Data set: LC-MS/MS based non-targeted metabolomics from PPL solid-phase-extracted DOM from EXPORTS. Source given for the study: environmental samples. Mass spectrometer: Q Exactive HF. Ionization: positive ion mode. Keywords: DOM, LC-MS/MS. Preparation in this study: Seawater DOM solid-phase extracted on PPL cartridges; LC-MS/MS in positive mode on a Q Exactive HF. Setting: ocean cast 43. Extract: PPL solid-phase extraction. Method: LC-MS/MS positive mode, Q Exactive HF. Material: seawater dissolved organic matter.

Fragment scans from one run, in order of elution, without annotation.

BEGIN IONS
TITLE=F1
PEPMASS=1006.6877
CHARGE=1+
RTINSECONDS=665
459.3607 19
386.2725 13
217.8976 3
217.8720 5
185.1611 3
183.1620 3
74.0970 100
END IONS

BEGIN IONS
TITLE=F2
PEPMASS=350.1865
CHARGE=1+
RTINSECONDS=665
303.3319 11
216.9136 32
167.9869 4
132.0552 69
96.0787 15
74.0970 100
68.9643 5
END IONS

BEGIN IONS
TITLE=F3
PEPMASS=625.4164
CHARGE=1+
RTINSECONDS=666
186.1638 3
185.1594 38
184.1656 2
183.1624 28
171.0141 3
147.1855 9
75.1006 3
74.0971 100
57.0707 3
END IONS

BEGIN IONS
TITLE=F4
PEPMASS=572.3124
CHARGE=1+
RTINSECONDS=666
207.1411 5
205.1442 5
183.1621 7
134.0523 38
132.0553 70
96.0789 11
89.0602 5
74.0970 100
57.0707 6
END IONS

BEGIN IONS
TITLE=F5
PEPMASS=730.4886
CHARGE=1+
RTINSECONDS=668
401.2935 3
294.2253 2
292.2294 5
217.8038 3
185.1593 16
183.1624 89
147.1856 13
74.0970 100
END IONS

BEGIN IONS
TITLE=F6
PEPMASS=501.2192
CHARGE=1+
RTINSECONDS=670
399.0695 5
358.7480 5
337.9735 4
303.3123 11
89.0003 5
74.0971 100
57.0707 5
END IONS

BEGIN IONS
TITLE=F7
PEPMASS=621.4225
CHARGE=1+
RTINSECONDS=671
185.1593 13
183.1624 53
147.1857 10
74.0970 100
END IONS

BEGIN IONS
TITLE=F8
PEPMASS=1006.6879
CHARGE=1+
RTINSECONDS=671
459.3613 20
386.2720 11
303.3389 4
183.1624 2
74.0971 100
END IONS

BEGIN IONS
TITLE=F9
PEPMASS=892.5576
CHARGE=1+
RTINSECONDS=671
403.2903 14
401.2935 23
320.7749 2
303.3149 3
294.2242 4
292.2278 9
218.9789 7
185.1589 12
183.1624 100
147.1855 13
87.8765 2
74.0970 67
END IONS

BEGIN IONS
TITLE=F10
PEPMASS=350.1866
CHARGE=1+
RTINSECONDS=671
308.8433 5
293.6817 5
132.0553 65
96.0789 16
74.0970 100
51.9508 4
END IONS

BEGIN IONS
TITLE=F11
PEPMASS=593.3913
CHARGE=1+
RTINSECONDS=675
348.0529 4
303.3455 5
217.0511 32
185.1597 12
183.1621 51
147.1855 9
78.9231 5
74.0971 100
END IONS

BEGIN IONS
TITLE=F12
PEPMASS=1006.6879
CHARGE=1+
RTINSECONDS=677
459.3628 19
386.2717 13
303.3170 3
75.1002 2
74.0970 100
END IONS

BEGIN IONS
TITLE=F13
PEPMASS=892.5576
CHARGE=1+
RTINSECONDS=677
403.2907 17
401.2933 20
303.3201 7
292.2292 10
185.1596 11
183.1623 100
147.1860 15
115.9070 4
74.0971 96
END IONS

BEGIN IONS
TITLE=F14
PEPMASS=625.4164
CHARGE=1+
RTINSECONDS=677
584.2847 3
351.9771 3
260.9267 3
218.9044 5
218.8791 7
185.1591 29
183.1624 20
147.1859 9
75.1003 3
74.0970 100
END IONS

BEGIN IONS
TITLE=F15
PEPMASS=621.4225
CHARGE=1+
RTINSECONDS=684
621.4281 5
609.6655 2
587.3650 2
493.2047 2
303.3345 4
207.0359 2
185.1599 14
183.1624 57
147.1854 8
74.0971 100
END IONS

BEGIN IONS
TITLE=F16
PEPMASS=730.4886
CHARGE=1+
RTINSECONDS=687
577.3813 7
404.9370 4
355.9647 3
303.3139 4
192.0947 3
185.1595 7
183.1625 58
147.1855 11
74.0970 100
62.9831 3
62.0797 3
END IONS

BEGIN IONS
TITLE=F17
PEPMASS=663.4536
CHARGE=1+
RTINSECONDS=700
663.4585 11
607.3935 10
551.3288 37
495.3501 2
495.2664 100
495.1828 3
446.5381 2
439.2037 65
383.1405 52
383.0848 3
333.9619 2
327.0779 41
251.0483 3
198.1960 2
147.1160 2
74.0971 6
57.0706 25
55.0285 4
END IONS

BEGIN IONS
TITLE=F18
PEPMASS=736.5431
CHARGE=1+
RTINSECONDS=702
607.3912 4
551.3285 5
495.2658 11
439.2034 7
383.1407 5
327.0782 3
74.0970 100
57.0706 13
END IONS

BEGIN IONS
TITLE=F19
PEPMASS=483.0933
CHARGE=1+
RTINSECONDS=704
442.2993 13
357.1476 100
89.0601 5
80.9484 14
END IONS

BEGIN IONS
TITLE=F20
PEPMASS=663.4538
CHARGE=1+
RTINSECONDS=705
629.1376 2
607.3900 9
566.7609 3
551.3279 39
495.2659 100
439.2033 67
383.1408 47
327.0775 37
233.1607 3
199.0293 3
193.9552 3
129.9877 3
85.9508 2
74.0969 4
59.0899 2
57.0706 24
55.0284 4
END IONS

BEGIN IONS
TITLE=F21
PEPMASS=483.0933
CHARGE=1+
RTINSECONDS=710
357.1468 100
357.1004 7
82.9454 5
80.9482 18
END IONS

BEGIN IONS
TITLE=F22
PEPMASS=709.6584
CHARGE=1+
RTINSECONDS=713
709.6580 100
696.7761 5
595.3749 5
578.7146 7
421.1508 5
303.3315 11
287.0378 5
245.0489 5
207.8024 5
74.0971 13
69.0447 5
57.0705 5
51.9641 5
50.0666 5
END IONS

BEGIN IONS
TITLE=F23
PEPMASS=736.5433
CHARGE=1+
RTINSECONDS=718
693.8424 4
551.3257 7
495.2659 10
357.1468 13
321.3315 4
302.1430 5
245.0028 5
222.8212 4
80.9484 5
79.9828 4
74.0971 100
57.0707 13
END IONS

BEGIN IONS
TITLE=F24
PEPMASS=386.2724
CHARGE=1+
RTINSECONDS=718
200.1941 4
74.0971 100
57.0705 13
END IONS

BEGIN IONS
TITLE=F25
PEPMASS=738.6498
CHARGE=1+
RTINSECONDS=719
738.6484 100
726.2799 3
553.6627 3
457.3766 74
184.9245 3
109.1157 3
82.0704 5
74.0970 13
END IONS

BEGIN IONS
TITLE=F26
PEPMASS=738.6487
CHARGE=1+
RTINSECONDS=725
738.6486 100
457.3766 59
303.3347 3
227.9340 2
218.9230 2
82.0699 3
74.0970 8
72.0489 2
END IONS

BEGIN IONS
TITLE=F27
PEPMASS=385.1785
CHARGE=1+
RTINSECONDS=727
385.1802 100
328.8098 7
74.0971 28
55.0568 6
END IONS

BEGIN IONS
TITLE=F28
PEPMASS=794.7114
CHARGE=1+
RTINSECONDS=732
794.7126 100
513.4391 44
358.1501 3
357.1479 7
336.1691 5
335.1653 7
303.3233 12
210.9406 4
74.0972 8
END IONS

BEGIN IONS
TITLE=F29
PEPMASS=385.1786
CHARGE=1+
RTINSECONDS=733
385.1799 100
154.9652 7
139.0595 6
82.9454 7
74.0970 17
END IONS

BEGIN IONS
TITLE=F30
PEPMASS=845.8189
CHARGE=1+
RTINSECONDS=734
559.2870 2
491.4576 7
479.6636 2
474.4296 7
303.3355 3
227.2119 24
210.1854 100
171.1488 3
163.8167 2
154.1233 3
81.0702 2
75.1004 6
74.0971 55
59.0502 2
END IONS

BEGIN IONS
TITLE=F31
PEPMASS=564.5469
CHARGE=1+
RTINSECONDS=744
513.5445 4
200.2010 19
97.9533 4
74.0971 100
71.0861 4
57.0706 17
END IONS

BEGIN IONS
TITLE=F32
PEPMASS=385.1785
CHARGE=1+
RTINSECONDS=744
385.1812 100
350.3693 7
303.3407 17
217.9366 28
217.9110 15
97.0709 8
80.9484 10
62.0498 7
END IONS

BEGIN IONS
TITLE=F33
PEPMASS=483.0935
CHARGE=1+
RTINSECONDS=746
357.1467 100
343.9605 5
303.3330 13
203.2138 4
82.9452 5
80.9488 23
END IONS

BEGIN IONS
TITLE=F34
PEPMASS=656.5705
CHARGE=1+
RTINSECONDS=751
656.5721 100
555.2424 4
457.3774 37
375.2987 45
269.8727 4
80.9481 5
74.0969 10
72.9505 5
END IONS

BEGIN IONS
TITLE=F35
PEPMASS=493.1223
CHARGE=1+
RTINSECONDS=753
413.3237 21
357.1471 100
303.3206 7
220.9152 4
216.9476 6
216.9221 20
202.0123 4
90.9770 4
74.0970 9
END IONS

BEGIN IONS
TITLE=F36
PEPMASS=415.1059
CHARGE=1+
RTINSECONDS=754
357.1472 100
303.3402 8
303.3067 6
290.7858 5
152.0611 5
131.1729 4
90.9773 6
82.9453 14
80.9485 28
78.9378 5
74.9528 4
63.0505 5
END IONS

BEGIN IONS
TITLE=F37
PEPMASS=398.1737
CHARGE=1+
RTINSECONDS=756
357.1470 100
357.1004 8
303.3362 16
303.2999 7
252.7435 6
203.0395 6
117.9249 5
74.0970 10
59.9391 6
END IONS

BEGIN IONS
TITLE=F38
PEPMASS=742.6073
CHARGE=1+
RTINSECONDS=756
742.6057 100
589.4294 10
556.2281 5
545.2803 6
543.4137 52
461.3344 68
344.8719 6
336.0975 7
291.3321 6
226.9520 8
216.9232 10
158.9643 5
129.9883 7
115.9699 6
107.0573 6
90.9774 7
80.9484 15
74.0970 7
END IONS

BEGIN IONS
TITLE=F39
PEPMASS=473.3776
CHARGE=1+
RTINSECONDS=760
425.8658 4
389.8696 4
357.1474 11
276.2862 4
214.8654 4
106.9729 3
95.0953 3
80.9486 11
74.0971 100
64.9783 4
57.0708 8
END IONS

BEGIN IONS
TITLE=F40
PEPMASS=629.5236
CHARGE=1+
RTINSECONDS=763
629.5232 100
430.3273 14
357.1449 22
348.2528 20
69.9307 4
END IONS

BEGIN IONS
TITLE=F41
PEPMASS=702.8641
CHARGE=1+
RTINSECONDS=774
620.1532 6
579.0033 6
371.1614 31
304.9740 7
303.3134 9
265.9618 9
226.9515 100
158.9646 53
156.1742 9
132.0798 6
129.9879 20
112.0293 5
112.0152 6
90.9772 61
80.9489 7
END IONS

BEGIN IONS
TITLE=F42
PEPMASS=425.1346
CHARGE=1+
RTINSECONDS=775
398.1804 8
357.1478 100
303.3301 13
217.1755 22
217.1483 21
67.8796 5
59.9277 7
END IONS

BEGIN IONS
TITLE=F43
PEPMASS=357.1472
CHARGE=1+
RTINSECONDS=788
357.1471 100
303.3296 5
218.8747 16
194.9396 4
192.2203 4
123.0944 4
END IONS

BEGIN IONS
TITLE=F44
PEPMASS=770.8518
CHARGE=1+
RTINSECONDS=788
481.9840 5
373.1601 6
371.1650 29
265.9633 8
257.7350 7
253.2662 6
226.9515 100
158.9643 40
129.9879 20
106.0668 6
90.9773 62
80.9486 7
74.0971 6
END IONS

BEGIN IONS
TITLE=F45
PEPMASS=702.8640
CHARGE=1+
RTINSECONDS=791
517.2714 6
371.1620 36
265.9619 7
226.9758 9
226.9516 100
158.9643 72
129.9880 22
90.9772 79
80.9483 7
73.9509 5
END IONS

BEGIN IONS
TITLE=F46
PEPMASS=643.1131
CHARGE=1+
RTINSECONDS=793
439.1497 9
396.1559 4
371.1628 100
303.3150 6
158.9635 4
132.1410 4
90.9771 10
74.9076 4
74.0973 4
END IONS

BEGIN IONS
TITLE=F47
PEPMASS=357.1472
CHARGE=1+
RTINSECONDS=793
357.1470 100
303.3282 6
218.8808 19
199.0432 5
END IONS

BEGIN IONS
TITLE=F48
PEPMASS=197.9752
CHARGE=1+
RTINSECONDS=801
142.1594 41
129.9877 72
122.1326 4
90.9772 13
85.9983 10
84.9671 4
62.9825 100
57.0707 4
END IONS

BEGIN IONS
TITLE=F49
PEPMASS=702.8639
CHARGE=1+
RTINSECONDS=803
373.1585 6
371.1629 24
326.2587 4
303.3354 7
265.9616 5
226.9516 100
158.9643 52
129.9875 16
90.9772 75
84.8895 4
80.9485 5
END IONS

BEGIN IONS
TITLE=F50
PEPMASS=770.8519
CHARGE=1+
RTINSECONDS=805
411.1221 5
371.1624 17
362.9286 9
303.3412 7
265.9628 5
226.9519 100
217.8289 10
217.8041 13
167.2045 5
158.9642 50
129.9877 17
90.9772 55
54.9311 5
END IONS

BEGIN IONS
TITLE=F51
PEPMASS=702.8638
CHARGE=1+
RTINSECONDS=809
526.6353 4
467.0815 5
381.1011 4
371.1649 13
362.9247 6
303.3176 9
265.9623 7
226.9516 100
158.9641 62
129.9879 14
90.9771 81
80.9482 7
74.0969 6
70.0773 4
END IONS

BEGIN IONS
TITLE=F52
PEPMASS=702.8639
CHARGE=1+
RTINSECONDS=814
371.1627 15
362.9244 6
303.3200 9
226.9515 100
158.9643 73
129.9878 15
90.9772 78
76.9627 4
END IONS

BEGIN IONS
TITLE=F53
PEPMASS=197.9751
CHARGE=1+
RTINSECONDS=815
142.1591 42
129.9879 85
94.8932 4
90.9771 9
85.9985 11
62.9825 100
END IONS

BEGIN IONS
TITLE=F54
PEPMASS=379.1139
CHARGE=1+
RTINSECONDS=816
367.0229 2
352.1507 8
311.1263 100
184.8885 3
142.9387 68
90.9768 6
END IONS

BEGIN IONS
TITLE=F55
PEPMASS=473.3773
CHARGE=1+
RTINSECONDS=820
399.4618 6
303.3207 14
74.0971 100
END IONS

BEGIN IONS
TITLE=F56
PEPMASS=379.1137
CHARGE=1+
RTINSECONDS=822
352.9335 5
311.1264 100
142.9389 56
107.8586 5
106.9510 10
82.0222 4
74.9239 6
50.9513 5
END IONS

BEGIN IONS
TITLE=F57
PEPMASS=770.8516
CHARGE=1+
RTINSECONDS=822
543.4074 5
395.1281 4
371.1630 16
362.9255 9
330.1259 5
265.9617 7
226.9516 100
158.9643 61
130.0954 5
129.9880 15
90.9772 61
END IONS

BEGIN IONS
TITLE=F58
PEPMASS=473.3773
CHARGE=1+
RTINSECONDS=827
141.0378 6
82.9456 6
74.0970 100
64.9780 6
END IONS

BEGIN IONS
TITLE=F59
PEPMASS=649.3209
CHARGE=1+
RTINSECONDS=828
649.3164 100
529.3707 28
245.0987 5
55.0551 5
END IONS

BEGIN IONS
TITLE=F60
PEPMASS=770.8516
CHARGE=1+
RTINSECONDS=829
371.1635 12
362.9283 9
321.9456 4
303.3353 7
265.9625 8
259.9301 4
226.9516 100
216.9397 31
216.8462 5
158.9642 55
129.9874 13
90.9772 58
END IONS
